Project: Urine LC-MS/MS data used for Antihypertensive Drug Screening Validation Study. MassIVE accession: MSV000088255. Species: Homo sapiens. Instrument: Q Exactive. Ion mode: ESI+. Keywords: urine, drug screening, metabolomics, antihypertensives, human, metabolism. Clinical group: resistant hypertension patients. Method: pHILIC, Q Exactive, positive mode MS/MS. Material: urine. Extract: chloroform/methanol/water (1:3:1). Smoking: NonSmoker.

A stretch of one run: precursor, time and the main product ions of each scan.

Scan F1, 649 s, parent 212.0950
| m/e | height |
| ---: | ---: |
| 53.0023 | 1 |
| 58.0653 | 16 |
| 59.0494 | 3 |
| 72.0807 | 12 |
| 88.0755 | 4 |
| 90.0915 | 9 |
| 123.0110 | 13 |
| 168.0684 | 4 |
| 212.0959 | 100 |

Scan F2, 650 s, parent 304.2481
| m/e | height |
| ---: | ---: |
| 53.0027 | 7 |
| 55.0548 | 12 |
| 69.0700 | 78 |
| 111.1164 | 100 |
| 199.1683 | 11 |

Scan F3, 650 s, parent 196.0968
| m/e | height |
| ---: | ---: |
| 65.0387 | 4 |
| 70.0650 | 4 |
| 71.0492 | 40 |
| 80.0492 | 63 |
| 87.0442 | 19 |
| 96.0809 | 7 |
| 98.9840 | 6 |
| 100.0755 | 13 |
| 107.0730 | 7 |
| 110.0596 | 49 |
| 150.0912 | 27 |
| 152.1193 | 8 |
| 169.1332 | 4 |
| 183.0282 | 4 |
| 196.0956 | 100 |

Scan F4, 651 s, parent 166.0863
| m/e | height |
| ---: | ---: |
| 63.0066 | 3 |
| 80.0493 | 12 |
| 87.0444 | 10 |
| 92.0499 | 10 |
| 106.0655 | 6 |
| 107.0732 | 80 |
| 120.0804 | 6 |
| 149.0432 | 5 |
| 166.0853 | 100 |

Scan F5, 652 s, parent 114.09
| m/e | height |
| ---: | ---: |
| 69.0700 | 5 |
| 72.0445 | 11 |
| 86.0710 | 72 |
| 104.0813 | 11 |
| 114.0911 | 100 |

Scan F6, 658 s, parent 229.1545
| m/e | height |
| ---: | ---: |
| 58.0653 | 11 |
| 60.0812 | 6 |
| 70.0651 | 76 |
| 96.0810 | 7 |
| 114.0556 | 4 |
| 142.0867 | 28 |
| 229.1534 | 100 |

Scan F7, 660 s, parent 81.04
| m/e | height |
| ---: | ---: |
| 53.9977 | 31 |
| 54.0343 | 100 |
| 69.0226 | 4 |

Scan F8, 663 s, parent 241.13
| m/e | height |
| ---: | ---: |
| 56.0498 | 7 |
| 83.0601 | 20 |
| 95.0601 | 8 |
| 96.0684 | 6 |
| 97.0757 | 7 |
| 109.0764 | 22 |
| 124.0867 | 100 |
| 136.0876 | 8 |
| 170.0926 | 30 |
| 178.0978 | 10 |
| 195.1231 | 8 |
| 224.1025 | 36 |
| 241.1284 | 10 |

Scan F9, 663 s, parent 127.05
| m/e | height |
| ---: | ---: |
| 81.0448 | 100 |
| 84.0811 | 30 |
| 127.0506 | 24 |

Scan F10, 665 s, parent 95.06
| m/e | height |
| ---: | ---: |
| 53.9978 | 100 |
| 54.0343 | 57 |
| 68.0497 | 15 |
| 95.0601 | 69 |

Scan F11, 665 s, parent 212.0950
| m/e | height |
| ---: | ---: |
| 53.0023 | 1 |
| 58.0653 | 17 |
| 59.0494 | 3 |
| 72.0806 | 13 |
| 88.0755 | 3 |
| 90.0915 | 8 |
| 123.0110 | 15 |
| 168.0685 | 4 |
| 212.0959 | 100 |

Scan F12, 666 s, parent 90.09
| m/e | height |
| ---: | ---: |
| 70.0650 | 11 |
| 72.0805 | 100 |
| 90.0913 | 49 |

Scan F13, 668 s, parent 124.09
| m/e | height |
| ---: | ---: |
| 56.0498 | 14 |
| 66.0340 | 3 |
| 83.0600 | 52 |
| 97.0757 | 6 |
| 124.0868 | 100 |

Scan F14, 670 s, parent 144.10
| m/e | height |
| ---: | ---: |
| 58.0653 | 100 |
| 59.0732 | 37 |
| 144.1013 | 72 |

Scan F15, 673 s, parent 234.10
| m/e | height |
| ---: | ---: |
| 62.9294 | 39 |
| 144.9930 | 10 |
| 187.8828 | 100 |
| 198.0770 | 26 |
| 210.8998 | 49 |

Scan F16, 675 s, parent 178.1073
| m/e | height |
| ---: | ---: |
| 58.0656 | 10 |
| 59.0730 | 7 |
| 60.0812 | 19 |
| 61.0284 | 7 |
| 73.0283 | 9 |
| 74.0124 | 1 |
| 75.9471 | 1 |
| 76.0149 | 1 |
| 91.0387 | 2 |
| 94.0416 | 7 |
| 97.0757 | 2 |
| 101.0232 | 2 |
| 102.0911 | 19 |
| 112.0870 | 2 |
| 113.0910 | 1 |
| 119.0338 | 9 |
| 132.1012 | 3 |
| 178.1082 | 100 |

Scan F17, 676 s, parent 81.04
| m/e | height |
| ---: | ---: |
| 53.9977 | 29 |
| 54.0343 | 100 |

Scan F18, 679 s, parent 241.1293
| m/e | height |
| ---: | ---: |
| 56.0500 | 5 |
| 68.0499 | 8 |
| 83.0601 | 23 |
| 95.0602 | 7 |
| 96.0684 | 6 |
| 97.0756 | 8 |
| 109.0763 | 22 |
| 124.0867 | 100 |
| 136.0876 | 9 |
| 170.0926 | 30 |
| 178.0972 | 8 |
| 195.1228 | 9 |
| 224.1024 | 36 |
| 241.1285 | 16 |

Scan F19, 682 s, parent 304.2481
| m/e | height |
| ---: | ---: |
| 53.0024 | 7 |
| 55.0544 | 12 |
| 69.0700 | 75 |
| 111.1164 | 100 |
| 199.1684 | 13 |

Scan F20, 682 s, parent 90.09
| m/e | height |
| ---: | ---: |
| 70.0650 | 10 |
| 72.0811 | 100 |
| 90.0913 | 53 |

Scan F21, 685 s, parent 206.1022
| m/e | height |
| ---: | ---: |
| 55.0545 | 12 |
| 69.0336 | 29 |
| 79.0545 | 5 |
| 83.0493 | 12 |
| 111.0443 | 36 |
| 129.0544 | 100 |
| 135.0440 | 6 |
| 171.0647 | 22 |
| 189.0758 | 16 |

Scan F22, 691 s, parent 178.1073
| m/e | height |
| ---: | ---: |
| 58.0653 | 15 |
| 59.0732 | 7 |
| 60.0812 | 19 |
| 73.0284 | 8 |
| 101.0232 | 3 |
| 102.0911 | 24 |
| 119.0339 | 12 |
| 132.1012 | 5 |
| 178.1083 | 100 |

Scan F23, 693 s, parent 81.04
| m/e | height |
| ---: | ---: |
| 53.9978 | 30 |
| 54.0344 | 100 |

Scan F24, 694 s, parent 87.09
| m/e | height |
| ---: | ---: |
| 53.0389 | 9 |
| 64.0079 | 5 |
| 70.0650 | 100 |
| 87.0919 | 13 |

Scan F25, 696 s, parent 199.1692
| m/e | height |
| ---: | ---: |
| 53.0024 | 9 |
| 55.0544 | 12 |
| 69.0701 | 100 |
| 83.0851 | 6 |
| 111.1165 | 60 |
| 156.0648 | 5 |
| 171.0881 | 6 |

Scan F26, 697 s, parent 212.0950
| m/e | height |
| ---: | ---: |
| 53.0023 | 2 |
| 58.0652 | 15 |
| 59.0494 | 3 |
| 70.0649 | 1 |
| 72.0806 | 12 |
| 88.0756 | 4 |
| 90.0914 | 7 |
| 123.0109 | 11 |
| 141.0227 | 1 |
| 168.0687 | 4 |
| 212.0959 | 100 |

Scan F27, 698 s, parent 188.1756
| m/e | height |
| ---: | ---: |
| 55.0547 | 5 |
| 56.0498 | 7 |
| 58.0655 | 5 |
| 64.9275 | 46 |
| 67.0544 | 19 |
| 72.0811 | 100 |
| 84.0810 | 95 |
| 85.0643 | 19 |
| 100.0755 | 68 |
| 101.0166 | 31 |
| 114.0908 | 20 |
| 117.1027 | 5 |
| 123.9647 | 45 |
| 144.1128 | 13 |
| 146.9805 | 7 |
| 147.0228 | 13 |
| 171.1495 | 40 |
| 188.1761 | 75 |

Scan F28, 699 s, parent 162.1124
| m/e | height |
| ---: | ---: |
| 53.0023 | 1 |
| 55.0543 | 1 |
| 57.0337 | 1 |
| 57.0701 | 5 |
| 58.0655 | 2 |
| 60.0812 | 18 |
| 67.0545 | 12 |
| 70.0655 | 1 |
| 71.0487 | 1 |
| 85.0280 | 14 |
| 85.0645 | 26 |
| 98.0602 | 4 |
| 98.0961 | 2 |
| 102.0912 | 11 |
| 103.0389 | 26 |
| 116.1068 | 24 |
| 144.0652 | 1 |
| 162.1119 | 100 |

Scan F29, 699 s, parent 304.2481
| m/e | height |
| ---: | ---: |
| 53.0023 | 4 |
| 55.0544 | 11 |
| 69.0701 | 67 |
| 111.1165 | 100 |
| 199.1687 | 12 |

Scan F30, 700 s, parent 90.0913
| m/e | height |
| ---: | ---: |
| 70.0650 | 12 |
| 72.0811 | 100 |
| 90.0913 | 55 |
